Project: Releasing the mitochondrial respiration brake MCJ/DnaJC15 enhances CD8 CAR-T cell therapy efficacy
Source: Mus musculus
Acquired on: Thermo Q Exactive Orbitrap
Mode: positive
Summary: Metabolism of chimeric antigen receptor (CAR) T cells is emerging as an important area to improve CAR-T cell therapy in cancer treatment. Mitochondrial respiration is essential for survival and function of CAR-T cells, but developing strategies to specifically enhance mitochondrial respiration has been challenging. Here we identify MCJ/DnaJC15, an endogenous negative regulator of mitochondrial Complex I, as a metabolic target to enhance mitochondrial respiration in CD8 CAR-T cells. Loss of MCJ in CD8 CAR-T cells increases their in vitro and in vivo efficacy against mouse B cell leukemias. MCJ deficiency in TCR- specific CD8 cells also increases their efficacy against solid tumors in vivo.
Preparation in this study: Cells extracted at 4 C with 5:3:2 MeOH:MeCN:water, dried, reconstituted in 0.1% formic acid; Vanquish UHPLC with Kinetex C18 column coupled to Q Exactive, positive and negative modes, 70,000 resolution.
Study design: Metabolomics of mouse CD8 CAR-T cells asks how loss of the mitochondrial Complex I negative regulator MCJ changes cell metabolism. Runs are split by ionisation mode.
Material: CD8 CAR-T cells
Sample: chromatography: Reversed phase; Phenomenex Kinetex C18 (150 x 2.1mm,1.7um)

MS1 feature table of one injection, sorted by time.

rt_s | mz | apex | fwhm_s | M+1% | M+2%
146 | 480.335 | 1.2e5 | 3 | 54 | -
146 | 380.337 | 5.3e4 | 2 | - | -
146 | 89.843 | 4.7e4 | 2 | - | -
146 | 308.280 | 4.8e5 | 2 | 14 | -
146 | 478.348 | 4.3e4 | 2 | - | -
147 | 83.060 | 4.2e5 | 1 | - | -
147 | 313.235 | 2.9e5 | 2 | 15 | -
147 | 124.087 | 2.9e5 | 1 | - | -
147 | 336.311 | 1.2e5 | 2 | - | -
147 | 458.322 | 6.4e4 | 3 | 50 | -
147 | 482.813 | 4.4e4 | 2 | 58 | -
147 | 87.064 | 2.9e5 | 1 | - | -
147 | 390.239 | 6.6e4 | 2 | - | -
147 | 460.800 | 4.2e4 | 2 | 60 | -
147 | 247.227 | 4.0e4 | 2 | - | -
147 | 86.953 | 5.8e5 | 13 | - | -
147 | 666.604 | 7.6e4 | 46 | - | -
147 | 456.335 | 7.0e4 | 2 | 66 | -
147 | 269.208 | 6.6e4 | 2 | - | -
147 | 783.618 | 4.0e4 | 15 | - | -
147 | 614.448 | 3.9e4 | 2 | - | -
147 | 400.342 | 1.1e5 | 5 | - | -
147 | 434.322 | 5.1e4 | 2 | - | -
147 | 810.558 | 4.0e4 | 3 | 49 | -
148 | 242.284 | 4.1e4 | 6 | - | -
148 | 83.060 | 3.0e5 | 1 | - | -
148 | 99.055 | 3.0e5 | 1 | - | -
148 | 766.533 | 8.5e4 | 3 | 37 | -
148 | 505.390 | 5.4e4 | 3 | - | -
148 | 570.421 | 4.5e4 | 2 | 41 | -
148 | 722.506 | 9.4e4 | 3 | 50 | -
148 | 526.395 | 4.7e4 | 2 | - | -
149 | 403.361 | 6.8e4 | 5 | - | -
149 | 718.532 | 5.2e4 | 2 | - | -
149 | 510.359 | 4.9e4 | 5 | - | -
149 | 539.709 | 4.8e4 | 4 | 107 | -
149 | 83.061 | 7.0e5 | 1 | 2 | -
149 | 99.055 | 5.1e5 | 1 | - | -
149 | 113.071 | 5.0e5 | 1 | - | -
149 | 124.087 | 4.5e5 | 2 | - | -
